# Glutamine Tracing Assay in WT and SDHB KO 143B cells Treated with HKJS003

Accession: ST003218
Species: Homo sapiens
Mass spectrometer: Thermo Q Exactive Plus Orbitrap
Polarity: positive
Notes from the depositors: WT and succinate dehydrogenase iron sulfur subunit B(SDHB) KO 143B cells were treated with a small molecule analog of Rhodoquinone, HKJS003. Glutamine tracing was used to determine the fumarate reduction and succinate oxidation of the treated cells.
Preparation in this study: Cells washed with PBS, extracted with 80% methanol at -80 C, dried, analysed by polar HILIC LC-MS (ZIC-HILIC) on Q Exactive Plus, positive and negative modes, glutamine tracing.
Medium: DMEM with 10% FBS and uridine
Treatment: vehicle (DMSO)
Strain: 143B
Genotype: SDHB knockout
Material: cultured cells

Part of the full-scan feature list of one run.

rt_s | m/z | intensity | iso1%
460 | 501.054 | 5.9e5 | -
460 | 448.051 | 5.6e5 | -
460 | 336.053 | 5.3e5 | -
463 | 74.061 | 2.1e6 | -
463 | 282.118 | 8.0e5 | 10
466 | 212.095 | 1.5e7 | -
466 | 289.157 | 9.5e5 | -
466 | 132.102 | 9.1e5 | -
466 | 214.091 | 6.8e5 | 10
467 | 164.030 | 1.5e6 | 6
467 | 263.074 | 8.1e5 | 10
468 | 74.097 | 1.5e7 | -
468 | 139.123 | 1.6e6 | -
468 | 110.072 | 1.1e6 | -
468 | 203.053 | 1.0e6 | 8
468 | 111.092 | 9.3e5 | -
468 | 104.071 | 6.5e5 | -
468 | 260.172 | 6.3e5 | 12
468 | 406.132 | 5.4e5 | 20
468 | 194.103 | 5.1e5 | 10
470 | 234.077 | 4.2e6 | 8
470 | 250.051 | 7.6e5 | 12
471 | 213.099 | 1.4e6 | -
471 | 225.173 | 7.4e5 | 8
471 | 391.102 | 6.5e5 | 17
473 | 120.066 | 5.2e7 | 0
473 | 102.055 | 1.1e7 | 5
473 | 74.061 | 9.5e6 | 3
473 | 121.069 | 2.4e6 | 13
473 | 132.066 | 2.0e6 | -
473 | 251.124 | 1.2e6 | 8
473 | 104.107 | 1.1e6 | -
473 | 335.095 | 1.0e6 | 15
474 | 86.097 | 9.3e5 | -
476 | 74.097 | 1.6e7 | -
476 | 156.077 | 1.5e7 | 7
476 | 110.072 | 3.2e6 | 6
477 | 280.092 | 3.5e7 | 9
477 | 491.180 | 5.8e5 | -
478 | 296.066 | 4.8e6 | 8
478 | 132.066 | 4.8e6 | 8
478 | 269.095 | 7.3e5 | -
478 | 221.019 | 7.2e5 | -
478 | 86.061 | 5.4e5 | -
481 | 397.646 | 8.8e5 | 57
483 | 537.195 | 1.7e7 | 17
483 | 133.080 | 6.9e6 | 10
483 | 526.198 | 5.4e6 | 47
483 | 794.298 | 3.2e6 | 30
483 | 654.749 | 2.2e6 | 48
483 | 553.169 | 1.4e6 | 22
483 | 361.087 | 9.0e5 | -
483 | 665.746 | 8.1e5 | 52
483 | 86.097 | 7.2e5 | -
484 | 258.110 | 5.2e8 | 9
484 | 132.077 | 1.6e8 | 0
484 | 104.107 | 1.1e7 | 4
484 | 90.055 | 6.7e6 | -
484 | 89.055 | 2.1e6 | -
484 | 262.102 | 2.0e6 | 21
484 | 133.074 | 2.0e6 | -
484 | 259.108 | 1.7e6 | -
484 | 336.087 | 1.6e6 | -
484 | 389.179 | 1.5e6 | 15
484 | 129.066 | 1.4e6 | -
484 | 446.159 | 9.2e5 | 24
484 | 125.000 | 9.0e5 | -
484 | 283.110 | 8.1e5 | -
484 | 523.199 | 6.4e5 | -
486 | 515.213 | 3.3e7 | 19
486 | 284.106 | 2.8e6 | 8
486 | 362.084 | 2.5e6 | 14
486 | 184.073 | 2.1e6 | 10
486 | 91.052 | 1.8e6 | -
486 | 114.067 | 1.0e6 | -
486 | 772.316 | 7.7e5 | 30
486 | 261.604 | 6.3e5 | -
487 | 230.186 | 5.7e5 | -
488 | 89.055 | 1.7e7 | -
488 | 135.060 | 2.9e6 | -
488 | 258.083 | 5.2e5 | -
490 | 129.066 | 2.1e6 | -
490 | 135.067 | 1.5e6 | -
490 | 136.076 | 1.3e6 | -
491 | 154.080 | 2.1e6 | -
491 | 316.140 | 1.6e6 | -
493 | 130.159 | 5.6e6 | -
493 | 136.057 | 1.6e6 | -
493 | 154.078 | 9.9e5 | -
493 | 405.209 | 6.8e5 | -
494 | 155.092 | 8.3e5 | -
494 | 154.108 | 5.3e5 | -
494 | 167.049 | 5.0e5 | -
495 | 126.022 | 8.9e6 | 4
495 | 307.167 | 8.4e5 | -
497 | 147.076 | 2.1e7 | 6
497 | 130.050 | 2.0e7 | 6
497 | 107.079 | 1.1e7 | -
497 | 170.058 | 5.3e6 | 5
497 | 84.045 | 4.4e6 | 7
497 | 107.066 | 2.5e6 | -
497 | 152.081 | 1.9e6 | 19
497 | 134.057 | 1.7e6 | -
497 | 83.060 | 1.3e6 | -
497 | 171.077 | 1.1e6 | -
497 | 118.053 | 6.2e5 | -
497 | 101.071 | 6.1e5 | -
497 | 148.074 | 5.7e5 | -
497 | 119.090 | 5.4e5 | -
498 | 154.087 | 6.0e8 | -
498 | 136.064 | 5.3e8 | 0
498 | 89.055 | 1.4e8 | -
498 | 177.090 | 3.1e7 | 2
498 | 153.084 | 2.7e7 | -
498 | 135.061 | 2.3e7 | -
498 | 153.090 | 8.0e6 | -
498 | 664.116 | 7.2e6 | 30
498 | 88.052 | 4.6e6 | -
498 | 176.087 | 1.4e6 | -
498 | 88.058 | 8.2e5 | -
498 | 137.070 | 8.2e5 | -
498 | 180.103 | 7.0e5 | -
498 | 332.562 | 5.5e5 | -
500 | 110.027 | 1.2e6 | -
500 | 130.081 | 9.6e5 | -
500 | 82.052 | 7.4e5 | -
501 | 146.092 | 2.6e6 | -
501 | 123.056 | 1.8e6 | -
501 | 136.053 | 8.9e5 | -
501 | 91.059 | 4.9e5 | -
503 | 138.068 | 2.9e6 | -
503 | 100.113 | 7.0e5 | -
504 | 74.097 | 1.9e7 | 6
504 | 88.076 | 3.4e6 | -
505 | 176.069 | 5.9e6 | -
505 | 132.102 | 1.1e6 | -
505 | 158.059 | 8.6e5 | -
507 | 146.165 | 1.5e6 | -
507 | 195.088 | 1.0e6 | -
507 | 196.085 | 7.3e5 | -
507 | 234.077 | 6.2e5 | -
507 | 244.166 | 5.0e5 | -
508 | 190.071 | 6.9e5 | -
508 | 198.051 | 4.9e5 | -
511 | 90.055 | 4.6e6 | -
511 | 110.072 | 3.8e6 | 8
511 | 88.076 | 3.6e6 | -
512 | 74.097 | 2.3e7 | -
514 | 361.183 | 1.5e6 | 10
514 | 131.047 | 1.0e6 | -
515 | 139.123 | 1.8e6 | -
515 | 106.069 | 8.6e5 | -
515 | 83.061 | 6.7e5 | -
515 | 150.067 | 6.4e5 | -
515 | 333.083 | 5.5e5 | -
517 | 133.060 | 1.9e6 | -
517 | 153.071 | 1.6e6 | -
517 | 104.071 | 1.5e6 | -
517 | 331.069 | 6.9e5 | 21
517 | 86.061 | 5.1e5 | -
518 | 308.091 | 3.6e7 | 8
518 | 313.108 | 3.1e7 | -
518 | 314.105 | 2.0e7 | 2
518 | 156.077 | 1.9e7 | 7
518 | 309.088 | 8.0e6 | -
518 | 110.072 | 5.0e6 | -
518 | 311.101 | 5.0e6 | 20
518 | 330.073 | 3.6e6 | 7
518 | 335.090 | 3.2e6 | -
518 | 312.098 | 3.1e6 | -
518 | 179.049 | 1.8e6 | 7
518 | 86.052 | 1.8e6 | -
518 | 315.102 | 1.8e6 | 17
518 | 227.114 | 9.2e5 | 16
518 | 159.076 | 8.6e5 | -
518 | 144.982 | 6.4e5 | -
518 | 351.064 | 5.6e5 | -
520 | 336.087 | 2.0e6 | -
520 | 106.050 | 1.6e6 | -
520 | 133.054 | 6.8e5 | -
521 | 212.095 | 8.4e6 | -
521 | 85.042 | 4.0e6 | -
521 | 135.061 | 1.6e6 | -
521 | 171.076 | 7.4e5 | 22
521 | 346.047 | 7.2e5 | -
521 | 83.061 | 7.0e5 | -
522 | 89.055 | 1.9e7 | -
522 | 106.069 | 6.0e6 | -
522 | 134.057 | 4.4e6 | -
522 | 88.076 | 3.6e6 | -
522 | 176.093 | 2.3e6 | -
522 | 134.063 | 1.6e6 | -
522 | 103.052 | 1.2e6 | -
522 | 86.045 | 1.0e6 | -
522 | 87.055 | 8.3e5 | -
522 | 238.045 | 5.6e5 | -
522 | 76.040 | 5.6e5 | -
524 | 153.077 | 9.7e7 | 0
524 | 154.074 | 7.4e7 | -
524 | 135.067 | 3.1e7 | -
524 | 148.061 | 2.9e7 | 15
524 | 88.058 | 2.1e7 | -
524 | 149.058 | 2.0e7 | 16
524 | 151.071 | 2.0e7 | -
524 | 152.068 | 1.4e7 | -
524 | 130.050 | 1.1e7 | 15
524 | 399.144 | 8.0e6 | 11
524 | 131.047 | 7.1e6 | 17
524 | 133.060 | 6.3e6 | -
524 | 84.045 | 6.1e6 | -
524 | 152.074 | 4.9e6 | -
524 | 107.066 | 4.5e6 | -
524 | 86.052 | 4.2e6 | -
524 | 216.063 | 3.9e6 | 7
524 | 87.049 | 3.3e6 | -
524 | 102.055 | 2.0e6 | -
524 | 402.135 | 1.3e6 | -
524 | 104.062 | 1.2e6 | 14
524 | 85.048 | 1.2e6 | -
524 | 105.059 | 8.7e5 | -
524 | 98.984 | 5.1e5 | -
524 | 403.132 | 4.8e5 | -
524 | 174.087 | 4.7e5 | -
525 | 86.097 | 1.7e6 | -
525 | 400.143 | 8.8e5 | -
525 | 246.156 | 7.2e5 | -
525 | 136.051 | 5.3e5 | -
527 | 176.103 | 1.1e7 | 7
527 | 159.077 | 9.4e6 | 7
527 | 104.107 | 1.3e6 | -
527 | 198.085 | 5.1e5 | -
528 | 206.055 | 4.3e6 | 5
528 | 184.055 | 1.1e6 | -
528 | 395.161 | 9.4e5 | 18
528 | 184.089 | 9.4e5 | -
528 | 113.071 | 9.4e5 | -
528 | 222.029 | 8.1e5 | -
529 | 74.097 | 1.7e7 | -
529 | 427.106 | 3.0e6 | -
529 | 166.026 | 7.5e5 | -
529 | 339.108 | 6.1e5 | -
529 | 183.991 | 5.7e5 | -
531 | 582.211 | 5.6e5 | -
531 | 140.011 | 5.0e5 | -
532 | 184.073 | 7.4e8 | 5
532 | 367.139 | 1.3e8 | 11
532 | 104.107 | 2.1e6 | 8
532 | 139.123 | 2.0e6 | -
534 | 550.206 | 7.5e6 | 20
534 | 125.000 | 3.2e6 | -
534 | 185.071 | 2.5e6 | -
534 | 98.985 | 1.2e6 | -
534 | 162.076 | 7.5e5 | -
534 | 116.071 | 6.3e5 | -
535 | 572.188 | 7.5e5 | -
535 | 733.272 | 6.3e5 | -
537 | 389.121 | 2.0e6 | 13
537 | 184.087 | 1.1e6 | -
537 | 184.109 | 5.8e5 | -
539 | 184.048 | 7.6e5 | -
541 | 74.097 | 1.8e7 | -
541 | 138.055 | 7.1e5 | -
542 | 428.037 | 5.2e5 | 15
544 | 262.051 | 6.2e6 | -
544 | 395.109 | 7.3e5 | -
547 | 74.097 | 2.2e7 | -
547 | 114.066 | 1.2e6 | 5
547 | 111.092 | 1.1e6 | -
547 | 72.081 | 1.0e6 | -
547 | 791.155 | 7.4e5 | 37
547 | 258.110 | 6.9e5 | 13
548 | 212.043 | 1.0e7 | 5
548 | 113.108 | 2.2e6 | -
548 | 89.055 | 9.3e5 | -
549 | 136.064 | 2.6e6 | -
549 | 405.009 | 2.1e6 | 11
551 | 204.087 | 1.8e7 | 8
551 | 608.089 | 1.5e7 | 22
551 | 186.076 | 1.0e7 | 9
551 | 138.055 | 9.6e6 | 8
551 | 168.066 | 1.8e6 | 11
551 | 422.036 | 1.5e6 | 10
551 | 205.084 | 1.3e6 | 5
551 | 407.166 | 1.3e6 | 13
551 | 96.045 | 1.2e6 | 6
551 | 625.115 | 1.2e6 | 25
551 | 126.055 | 9.1e5 | 9
551 | 653.147 | 8.1e5 | 34
551 | 187.073 | 6.7e5 | -
552 | 144.066 | 3.3e6 | 7
552 | 139.123 | 1.9e6 | -
552 | 114.067 | 1.2e6 | -
552 | 139.052 | 6.4e5 | 8
554 | 74.097 | 2.0e7 | -
554 | 115.123 | 8.4e5 | -
557 | 630.071 | 7.1e5 | -
557 | 100.113 | 6.8e5 | -
557 | 123.041 | 6.7e5 | -
558 | 74.097 | 1.8e7 | -
558 | 88.076 | 3.8e6 | -
558 | 113.108 | 2.4e6 | -
559 | 139.123 | 1.9e6 | -
559 | 111.092 | 1.2e6 | -
559 | 83.061 | 5.0e5 | 7
561 | 367.139 | 1.2e6 | 12
562 | 110.072 | 1.2e6 | 7
564 | 277.139 | 3.0e6 | 11
564 | 282.156 | 9.8e5 | 4
564 | 123.041 | 8.8e5 | 6
565 | 156.077 | 4.3e6 | 7
565 | 206.055 | 1.2e6 | 8
565 | 146.165 | 8.9e5 | -
565 | 262.151 | 7.9e5 | 10
565 | 399.144 | 5.6e5 | 13
565 | 225.173 | 5.3e5 | -
565 | 299.121 | 5.1e5 | 14
567 | 232.140 | 1.5e6 | 9
567 | 110.072 | 1.1e6 | 7
567 | 204.134 | 4.9e5 | 11
570 | 74.097 | 1.7e7 | -
571 | 104.107 | 4.9e6 | -
571 | 136.064 | 1.9e6 | -
574 | 88.076 | 3.9e6 | -
575 | 132.102 | 7.8e5 | -
577 | 104.107 | 8.5e6 | 5
577 | 139.123 | 1.9e6 | -
577 | 111.092 | 1.2e6 | -
577 | 114.092 | 6.7e5 | -
578 | 72.081 | 1.0e6 | -
578 | 335.074 | 7.4e5 | 13
580 | 223.075 | 7.2e6 | 8
581 | 245.057 | 5.0e5 | 10
584 | 139.123 | 1.8e6 | -
584 | 136.064 | 1.7e6 | -
584 | 131.118 | 5.3e5 | -
588 | 315.130 | 5.8e5 | -
591 | 132.102 | 7.7e5 | -
593 | 74.097 | 2.0e7 | 5
593 | 88.076 | 3.7e6 | -
593 | 113.108 | 2.4e6 | -
593 | 114.092 | 6.7e5 | -
594 | 139.123 | 1.8e6 | -
596 | 508.003 | 3.9e6 | 16
596 | 510.994 | 8.0e5 | -
597 | 104.107 | 1.0e7 | 6
597 | 186.016 | 5.5e5 | -
600 | 405.009 | 2.7e6 | 10
600 | 584.089 | 1.4e6 | 19
600 | 422.036 | 1.2e6 | 10
600 | 75.100 | 9.4e5 | -
600 | 90.092 | 7.3e5 | -
600 | 83.061 | 5.3e5 | -
601 | 105.111 | 6.2e5 | -
604 | 100.113 | 6.8e5 | -
609 | 123.041 | 5.9e5 | -
613 | 283.019 | 8.4e5 | 6
613 | 225.016 | 4.7e5 | -
613 | 306.095 | 4.7e5 | 9
614 | 127.039 | 6.0e5 | 6
614 | 350.156 | 5.9e5 | 13
616 | 305.098 | 6.7e5 | 10
619 | 113.108 | 2.2e6 | -
619 | 114.092 | 5.8e5 | -
620 | 265.112 | 2.0e6 | -
620 | 122.072 | 6.7e5 | 7
623 | 397.165 | 7.1e5 | 16
623 | 100.112 | 5.9e5 | -
626 | 74.097 | 1.7e7 | -
630 | 115.123 | 6.6e5 | -
632 | 203.150 | 1.6e6 | 9
632 | 132.102 | 6.5e5 | -
632 | 100.112 | 6.3e5 | -
632 | 104.107 | 5.6e5 | -
633 | 113.108 | 2.1e6 | -
635 | 242.642 | 9.2e5 | 19
636 | 123.041 | 7.2e5 | -
639 | 156.077 | 1.1e6 | -
644 | 113.108 | 2.2e6 | -
648 | 618.176 | 1.0e6 | -
648 | 624.190 | 6.1e5 | 49
648 | 613.159 | 5.9e5 | -
649 | 619.174 | 1.1e6 | 41
651 | 74.097 | 1.8e7 | 0
651 | 113.108 | 2.3e6 | -
651 | 139.123 | 1.7e6 | -
651 | 111.092 | 1.1e6 | -
651 | 90.092 | 1.0e6 | -
651 | 114.092 | 6.1e5 | -
652 | 249.072 | 6.4e5 | 9
655 | 484.976 | 1.4e6 | 12
657 | 502.003 | 9.0e5 | 10
661 | 111.092 | 1.0e6 | -
667 | 74.097 | 1.7e7 | -
673 | 123.041 | 7.0e5 | -
677 | 189.160 | 1.5e6 | 10
678 | 74.097 | 1.7e7 | -
678 | 115.087 | 6.0e5 | -
681 | 74.097 | 1.7e7 | -
681 | 104.107 | 8.6e5 | -
683 | 115.087 | 7.6e5 | 6
